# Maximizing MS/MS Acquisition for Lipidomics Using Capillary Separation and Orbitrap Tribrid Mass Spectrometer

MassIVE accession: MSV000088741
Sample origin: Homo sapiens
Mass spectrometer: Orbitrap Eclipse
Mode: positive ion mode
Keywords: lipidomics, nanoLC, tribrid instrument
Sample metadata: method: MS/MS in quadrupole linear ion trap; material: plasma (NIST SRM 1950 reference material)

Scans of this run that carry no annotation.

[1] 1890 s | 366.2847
MAIN PEAKS (>10%) at m/z 366.2860	56.9550	101.0640	59.0000	88.1010	80.9950	111.0271	83.0580	95.0451	157.0970	149.0560	349.4160.
OTHER PEAKS (<10%) at m/z 331.3230	138.0121	175.0911	348.3340	96.9640	232.9951	114.9651	153.1480	240.0851	176.0341	202.0620	55.0101	282.1901	324.2340	161.9460	308.7920.

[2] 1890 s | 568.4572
MAIN PEAKS (>10%) at m/z 368.4480	123.1570	184.1260	104.1180.
OTHER PEAKS (<10%) at m/z 550.6130	311.2981	551.6430	133.0680	394.3180	71.0491	284.1611	515.4460	84.9570	357.2540	551.1770	83.0120	95.1261	369.2330	473.7280	266.2870	410.3960	80.9370	301.3000	486.7300	152.0910	97.1081	497.4010	369.7780.

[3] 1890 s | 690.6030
MAIN PEAKS (>10%) at m/z 184.2030	339.2560	391.2931.
OTHER PEAKS (<10%) at m/z 185.2200	655.6551	102.0040	81.0530	584.5251	123.0960	95.0710	124.9550	479.8791	66.9991	104.9930	654.9131	230.2650	510.9311	133.0730	487.3121	339.6500	549.5300	367.1450	575.4590	522.2660	549.8330	312.1150	280.7580	447.4400.

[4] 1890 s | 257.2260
MAIN PEAKS (>10%) at m/z 56.9590	201.1500	108.0090	81.0300	183.0611	69.0421	135.9180	142.1470	133.1170	95.0401	211.0320	85.0700	121.0550	54.9080	173.1480	145.0480	83.0270	149.1440	97.0030	159.1170	99.0291	187.0521	140.9401	105.0250	93.1221	107.0990	239.1411	215.1050.

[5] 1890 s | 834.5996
MAIN PEAKS (>10%) at m/z 184.1021	651.5541.
OTHER PEAKS (<10%) at m/z 775.5701	86.0981	146.9680	185.0430	650.6650	124.9081	629.6680.

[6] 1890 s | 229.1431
MAIN PEAKS (>10%) at m/z 100.0741	68.9641	54.9600	114.0860	88.0190.
OTHER PEAKS (<10%) at m/z 108.1050	151.0890	56.9940	105.0250	95.1270	109.0891	169.0751	66.9680	183.1571	211.1340	81.0311	97.0480	147.0590	84.1021	141.9431	85.1170	69.8850	158.9410	172.9250	101.0550	200.8810	111.0410	142.9370.

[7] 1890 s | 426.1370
MAIN PEAKS (>10%) at m/z 355.7271	228.9450	101.0290	349.0391	271.2730	270.9220	85.1160	56.9280	383.7500	111.1280.
OTHER PEAKS (<10%) at m/z 356.6620	71.0280	211.1801	201.8581	382.2310	59.0520	370.1821	354.3260	210.0420	384.2591	408.2820	324.3000	88.9671	369.7031	354.7330	70.0030	402.0060	218.7521.

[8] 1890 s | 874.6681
MAIN PEAKS (>10%) at m/z 184.0970	314.3361	815.5720	86.0970.
OTHER PEAKS (<10%) at m/z 691.5950	146.9331	124.8611	575.3961	104.1150	669.5880	577.4760	184.9211	268.1590	601.3461	464.4550	464.1440	483.2811	81.0100	636.3470	575.7420	457.3290	576.2980	806.3921	692.0410	97.0311	123.1121	588.3940.

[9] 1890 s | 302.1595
MAIN PEAKS (>10%) at m/z 99.0551	213.1120.
OTHER PEAKS (<10%) at m/z 140.9500	102.0930	81.0430	123.1191	85.0880	202.1290	57.0310	163.0930	267.0720	72.9940	107.1270	79.0380	66.9760	162.1971	249.0091	283.8890	70.9730	260.0590	84.0360	132.8890	199.1000	238.1530	284.2420	220.0360	172.2171.

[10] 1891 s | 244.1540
MAIN PEAKS (>10%) at m/z 83.0810	54.9401	159.9350	72.9010.
OTHER PEAKS (<10%) at m/z 216.1010	226.1481	120.9490	56.9591	161.9711	114.1010	112.0210	188.2200	129.8870	132.0440	97.0810	215.7460	158.0100	163.0700	102.9310	173.0851	99.0050	180.2110	57.9310	69.0830	144.0831	187.8510	113.1490	71.9950.

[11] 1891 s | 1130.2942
MAIN PEAKS (>10%) at m/z 354.9940	358.8640	299.1100	325.1701	747.4030	225.0091	584.2750	371.1911	148.9230	627.5820	812.7680	841.2090	807.6740	104.0180	292.2540	931.9711	298.7820	354.4060	721.3040	646.8150	441.3360	761.2690	662.0070	664.3800	762.3410.
OTHER PEAKS (<10%) at m/z 966.8340	1046.5520	429.2740.

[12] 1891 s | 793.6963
MAIN PEAKS (>10%) at m/z 184.0800	264.2940	185.1071	265.2670	186.0401	494.4211	793.7030.
OTHER PEAKS (<10%) at m/z 734.5920	262.3160	493.4720	86.0621	604.5021	652.6600	610.6040	282.2010	613.6460	146.9890	125.0671	263.2151	615.5480	631.6721	109.0131	187.0990	494.7800	632.0600	87.0280	601.5170	81.0350.

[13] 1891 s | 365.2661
MAIN PEAKS (>10%) at m/z 196.9140	109.1180	123.0730	95.0890	82.9890	56.9050	329.1721	85.0311	347.3470	81.0510	96.9540	148.9830	135.0291	305.2851	320.8170	267.2180	141.1200	58.9080	70.9241	224.1881	136.9740	175.1230	69.0191	168.9861	194.9881	290.9190	192.9480	261.1720.

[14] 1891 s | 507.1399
MAIN PEAKS (>10%) at m/z 123.0411	104.0070	381.8540	411.9460	490.2431	353.9950	183.8940	124.0260.
OTHER PEAKS (<10%) at m/z 94.9520	362.1470	225.8230	367.9810	452.2400	395.9770	480.1220	209.0940	397.4430	202.0720	404.0630	102.0211	177.1221	224.1471	147.0070	178.9390	367.0780	384.9520	485.3370	68.9730.

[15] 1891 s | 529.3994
MAIN PEAKS (>10%) at m/z 184.1481	104.1100	511.4720.
OTHER PEAKS (<10%) at m/z 86.0920	346.2010	258.1880	85.0400.

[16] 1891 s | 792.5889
MAIN PEAKS (>10%) at m/z 184.0611	185.0820	264.2640	186.0231.
OTHER PEAKS (<10%) at m/z 493.3971	86.0960	262.3151	315.3300	603.5900	314.3720	612.6130	733.6540	125.0380	651.4980	775.3800	668.5010	187.0700	282.3161	265.1860	146.9241	109.1020	252.2270.

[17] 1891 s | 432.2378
MAIN PEAKS (>10%) at m/z 119.1130	135.0491.
OTHER PEAKS (<10%) at m/z 167.0500	147.0180	167.9431	68.9090	107.0560	133.1220	83.1080	98.9501	361.7121	56.9591	111.1070	280.9231	376.2981	85.0161	159.0190	91.0830	151.0280	281.3390	414.1941	301.1380	191.0611	86.0170	116.9570	60.9850	371.2901	128.9430.

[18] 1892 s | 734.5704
MAIN PEAKS (>10%) at m/z 184.1030	607.4631	184.9821	551.3420	186.0390	495.3860	663.4720.
OTHER PEAKS (<10%) at m/z 359.3390	427.3521	74.0410	359.0190	85.9860	612.4920	264.2200	228.9920	494.9290	104.1130	439.1130	100.1261	559.5891	124.9100	340.2461	478.1130	273.0421	135.1091	468.9690	552.8990	86.9170.

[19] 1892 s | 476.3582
MAIN PEAKS (>10%) at m/z 239.0020	225.0580	369.0521	299.0190	221.1090	295.1060	167.0480	148.9740	381.3590	227.0510	281.0470	91.0231	312.9570.
OTHER PEAKS (<10%) at m/z 354.9740	73.0000	313.2981	223.0850	284.9540	297.0960	312.2460	381.0121	339.2190	158.9451	265.1271	458.3640	228.9950	203.1861	364.1170.

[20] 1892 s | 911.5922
MAIN PEAKS (>10%) at m/z 305.9341	184.0601	104.0411.
OTHER PEAKS (<10%) at m/z 307.0640	205.9650	837.5751	575.2661	102.1280	893.7290	734.7051	291.0630	86.0131	606.7020	809.5400	786.7210	328.1310	206.8351	792.6700	200.1771	288.9370	228.2720	428.4431	817.4301	849.7541	292.2060	304.2431	511.7591	597.7070.

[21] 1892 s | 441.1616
MAIN PEAKS (>10%) at m/z 99.0911	100.0720	58.9860	382.1391	353.2831	372.1081	399.8860	371.6990	407.3411	357.7050	389.2940	371.3250	102.1300	352.8280	57.0140	70.9460	81.0010	68.9180	123.1590	287.0880	356.7520	111.1080	198.9560	109.1030.
OTHER PEAKS (<10%) at m/z 201.9181	316.2070	246.1380	159.1360.

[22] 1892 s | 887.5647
MAIN PEAKS (>10%) at m/z 184.0891	627.5380	284.0490	341.2710	86.0501	95.0651	619.4930	604.7030	586.8130	104.1210	268.0810	542.6171	631.0941	827.2840	147.1211	184.8891	535.2350	512.3240.
OTHER PEAKS (<10%) at m/z 269.0921	292.2710	287.3210	735.8801	107.1190	703.8561	655.1930	667.1551	109.0740	397.8191.

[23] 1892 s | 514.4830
MAIN PEAKS (>10%) at m/z 88.0851	356.8500	384.9211.
OTHER PEAKS (<10%) at m/z 496.3140	458.2931	356.2580	398.8651	443.2960	402.4540	370.0030	427.0200	399.8950	56.9410	427.4210	119.1270	415.2691	497.4661	372.4490	370.7290	430.8520	83.0530	441.7740	142.0530	426.6750	336.1521	430.0191	430.4900	403.2940.

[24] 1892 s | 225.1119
MAIN PEAKS (>10%) at m/z 54.9211	105.0151	81.0240	79.1100.
OTHER PEAKS (<10%) at m/z 146.9930	56.9851	95.0140	69.0230	123.0891	137.0511	83.0320	99.0790	97.1360	197.0720	109.0200	207.0450	71.0820	169.0741	164.9711	208.9520	151.0810	72.9790	143.1081	183.2380	111.0500	106.9890	178.9181	84.9550.

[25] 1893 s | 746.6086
MAIN PEAKS (>10%) at m/z 184.0830	185.0011.
OTHER PEAKS (<10%) at m/z 623.4971	86.0191	146.9371	606.6190	601.5380	287.2850	286.2440.

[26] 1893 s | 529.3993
MAIN PEAKS (>10%) at m/z 184.0540	104.1121	184.9771	105.0690	512.3901	369.3081.
OTHER PEAKS (<10%) at m/z 86.0310	102.1391	81.0750	495.4050	453.1950	474.1561	258.0710	413.3050	418.4201	397.0471	145.1931	127.1341	259.0490	470.2690	114.9391	168.1031	122.9721	56.9540	369.7510	226.1470	355.3891	244.0690.

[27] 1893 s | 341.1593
MAIN PEAKS (>10%) at m/z 99.0110	73.0240	91.0650	325.0490	54.9501	57.0020	71.0670.
OTHER PEAKS (<10%) at m/z 269.1500	81.0201	285.1890	95.0730	85.0680	108.9781	323.2050	74.9540	239.1290	69.0550	305.1700	123.1331	151.0351	173.1951	149.0920	298.9160	225.1141	266.9510	222.1830	89.0111	299.2390.

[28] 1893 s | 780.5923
MAIN PEAKS (>10%) at m/z 597.5510	184.0161	721.5760	146.9671	575.5861	86.0680.
OTHER PEAKS (<10%) at m/z 465.3380	70.9661	81.0751	124.9850	95.0690	722.3060	478.3011	441.3100	721.0490	524.2160	361.2560	239.1850.

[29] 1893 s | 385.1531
MAIN PEAKS (>10%) at m/z 226.9980	225.0320	245.8761	241.0250	358.7701	225.9850	220.9850	299.0521	148.9901	90.9941	223.2050	72.9981	331.2040	301.0240	239.1140	222.8871	161.9101	229.0711	369.2140	297.1360	166.9170	56.9411	150.8441.
OTHER PEAKS (<10%) at m/z 285.0920	300.3040	168.9950	149.9751	100.9961.

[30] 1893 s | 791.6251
MAIN PEAKS (>10%) at m/z 184.0661	185.0710	186.0150	314.3170.
OTHER PEAKS (<10%) at m/z 86.0540	667.6071	774.3810	124.9470	732.5020	87.0660.

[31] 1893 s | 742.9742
MAIN PEAKS (>10%) at m/z 184.1890	510.8120	619.9310	537.8830	453.8610	426.7370.
OTHER PEAKS (<10%) at m/z 496.2231	469.2510	495.8450	383.7401	411.7050	453.5051	440.5140	524.8440	537.0291	412.0780	577.9930	467.6681	427.0811	468.3361	468.8260	509.7930	99.0420	81.0370	513.8170	422.5020	683.6150	569.8720.

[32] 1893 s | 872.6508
MAIN PEAKS (>10%) at m/z 813.6170	689.6210	146.9251	184.0050	86.0831.
OTHER PEAKS (<10%) at m/z 363.3390	667.6910	96.9570	690.1380	184.9210	95.0590	203.2211	363.7130	81.1050	836.6761	181.0330	133.0151	854.6010	690.5060	111.0341	83.1161	814.7420	575.4911	118.9870	573.5020	337.2610	606.8020	209.2200.

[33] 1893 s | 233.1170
MAIN PEAKS (>10%) at m/z 57.0240	177.0150	121.1291	159.0110	191.0130	215.1100	58.9700	105.1150	187.0021	54.9830	94.9370	107.1181	135.0131	163.0840	81.0360	92.9900	175.0320	178.0301	109.0470	217.0990	173.0571	91.0290	145.0370	68.9641	219.2321	82.9731	70.9490	131.0980.

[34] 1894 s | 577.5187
MAIN PEAKS (>10%) at m/z 95.0231	265.3250	81.0890	83.0331	109.1090	97.0640	71.1040	69.0230	239.2330	123.1331	85.1101	66.9710	264.2391	135.0580	236.1821	93.0470	247.2750	137.0160	111.1270	125.0261	237.1480.
OTHER PEAKS (<10%) at m/z 149.0360	283.2850	221.2181	153.0701	151.1031	521.3661	559.7520.

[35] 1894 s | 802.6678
MAIN PEAKS (>10%) at m/z 621.4770	184.0600	745.5370	185.0800	146.9960	86.0161.
OTHER PEAKS (<10%) at m/z 186.1200	599.4850	313.1690	607.4091	495.4500	551.4440	71.0660	125.0200	663.4891	680.6021.

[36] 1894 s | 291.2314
MAIN PEAKS (>10%) at m/z 121.1100	56.9281	273.1920	123.0401	196.9621	104.9541	95.0751	137.1790	231.2141	69.0860	249.2880	85.0371	149.0760	147.1180	245.0230	97.0770	135.0690	81.1010	255.0560	213.0170	189.0830	88.9700	161.0740	219.1940	163.0960	83.0180	191.0490	179.1311.

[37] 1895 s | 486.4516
MAIN PEAKS (>10%) at m/z 60.0111	102.0761	426.3560	415.3281	374.1561	284.8231	374.9910.
OTHER PEAKS (<10%) at m/z 433.4241	111.0381	121.1371	372.9771	123.1100	158.8481	357.1550	335.1600	94.9971	421.2071	387.4690	430.2080	114.8860	327.1681	162.1430	338.9290	397.0380	119.0550	359.0041	56.9290	385.6810.

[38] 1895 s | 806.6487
MAIN PEAKS (>10%) at m/z 184.0771	623.5571.
OTHER PEAKS (<10%) at m/z 747.5770	146.9530	601.5781	125.0591	185.0080.

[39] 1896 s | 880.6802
MAIN PEAKS (>10%) at m/z 184.1331	185.1320	185.9970	306.0430.
OTHER PEAKS (<10%) at m/z 605.5530	86.0660	104.0320	599.5590	308.0441	183.7750	125.0250	699.7621	87.0300	147.0170	623.5471	777.5520	165.1350	724.2831	506.4471	491.0370	628.8531	205.9320	659.9010	665.6321	610.6930	596.3361	767.0870	797.4681.

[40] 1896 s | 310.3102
MAIN PEAKS (>10%) at m/z 101.0440	58.9670	57.0271	123.0780	69.0031	83.0530	275.3400	265.0171	111.0741	94.9261	59.9600	292.1810	100.0330	209.1960.
OTHER PEAKS (<10%) at m/z 207.0851	54.9871	80.9480	149.0640	249.9250	134.9920	267.9691	125.1000	211.2501	93.0341	181.1670	66.9090	253.8351	113.9810.

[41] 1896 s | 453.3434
MAIN PEAKS (>10%) at m/z 453.3391	435.3440	210.1161.
OTHER PEAKS (<10%) at m/z 95.0991	123.1180	100.1401	417.2701	187.0810	225.9720	411.0941	435.8000	81.0681	148.9051	66.9100	109.0970	143.1491	417.7281	343.4130	409.1411	208.9470	98.9800	85.0090	57.0600	298.1641	369.2030	227.1490	351.2551	125.9730.

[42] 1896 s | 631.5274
MAIN PEAKS (>10%) at m/z 264.2300	265.2180	613.6611	262.3051	263.2420	282.1770	82.9600	575.4280	283.3170	69.0121	97.0760	85.1090	95.0930.
OTHER PEAKS (<10%) at m/z 86.1120	71.0831	391.3260	121.1101	221.1390	281.3210	81.0290	266.2061	108.9500	253.1730	125.0851	177.0600	554.4150	252.2011	123.0740.

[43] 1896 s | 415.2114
MAIN PEAKS (>10%) at m/z 119.1320	120.0741.
OTHER PEAKS (<10%) at m/z 346.0620	201.9871	99.0241	123.1081	91.0320	135.0500	72.9341	111.0510	151.0950	74.1011	216.1841	129.0420	345.2220	56.9671	84.9870	71.0230	107.0871	356.2410	345.6530	108.9530	68.9970	166.1231	184.1511	274.9861	163.0820	255.1401.

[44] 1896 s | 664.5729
MAIN PEAKS (>10%) at m/z 496.3370	552.4310	608.4600	495.2850	551.3781	664.5650	440.2420	647.5460.
OTHER PEAKS (<10%) at m/z 439.2430	607.4370	540.9080	395.2371	622.7900	629.4980	498.8140	513.9140	551.9680	383.1340	174.8860	411.1660	456.9720	646.5610	384.0320	384.3320	414.8320.

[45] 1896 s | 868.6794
MAIN PEAKS (>10%) at m/z 184.0201	868.6730	783.5930.
OTHER PEAKS (<10%) at m/z 86.1010	185.0210	724.5010	812.5970	744.6250	450.4270	587.7220	147.0320	104.1180	600.1821	125.1290	685.6190	751.5790	368.3351	723.4750	306.2201	329.3221	809.3120	552.2891	449.3210	560.3560	338.0611	599.6210	356.8190	838.7880.

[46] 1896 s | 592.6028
MAIN PEAKS (>10%) at m/z 592.6100	266.3130	574.5710	104.1200	284.2721.
OTHER PEAKS (<10%) at m/z 279.2440	384.7210	97.0790	440.8320	536.4341	81.0581	575.5721	95.0900	548.8650	123.1570	326.0480	280.2740	468.9000	262.1790	266.7901	85.9310	506.7350	183.8840	283.8820	356.1610	184.1840	328.0740	210.1961.

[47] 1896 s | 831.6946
MAIN PEAKS (>10%) at m/z 184.0271	648.5280	185.0450.
OTHER PEAKS (<10%) at m/z 772.4230	772.7861	86.0321	146.8330	186.0060	626.5120	647.4780	124.9530.

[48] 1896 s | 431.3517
MAIN PEAKS (>10%) at m/z 167.0331	361.1050	165.0440	193.1340	56.9841	72.9051	71.0651	179.0630	148.9091	151.0910	165.9720	403.3570	217.1280	91.0370	85.1170	203.0520.
OTHER PEAKS (<10%) at m/z 341.0740	343.1460	207.1831	221.1991	342.7890	98.9360	81.0500	95.1340	111.0120	97.0470	159.0490	133.1271.

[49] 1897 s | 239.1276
MAIN PEAKS (>10%) at m/z 221.0891	90.9981	57.0010	105.0510	89.0850	123.0840	95.0110	109.0790	81.0750	73.0190	133.1640	197.0860	169.0770	179.1380	71.0141	193.0110	59.0060	163.1650	118.9600	141.0310	67.0210	69.0210	54.9590	82.9950	175.0641	137.0400	161.1381	107.0790.

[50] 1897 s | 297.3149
MAIN PEAKS (>10%) at m/z 227.0170	56.9961	54.9510	225.0701	80.9451	68.9790	73.0430	90.9530	71.0471	82.9571	132.9620	95.0830	97.0581	279.2020	138.9780	109.0811	120.9630	226.0060	93.0130	181.0460	282.9060	237.1080	85.0780	280.9890	111.0620	228.9940	199.2210	79.0940.

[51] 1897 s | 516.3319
MAIN PEAKS (>10%) at m/z 102.0711	119.0920	516.3390	355.2050	85.1090	415.2480.
OTHER PEAKS (<10%) at m/z 327.0510	404.4061	135.0130	83.0541	460.1360	460.4450	56.9750	498.3570	439.2730	155.1480	149.0220	457.3600	88.0110	95.0851	441.3481	109.0191	356.7610	73.9810	359.1800	417.7990	198.2421	127.0991.
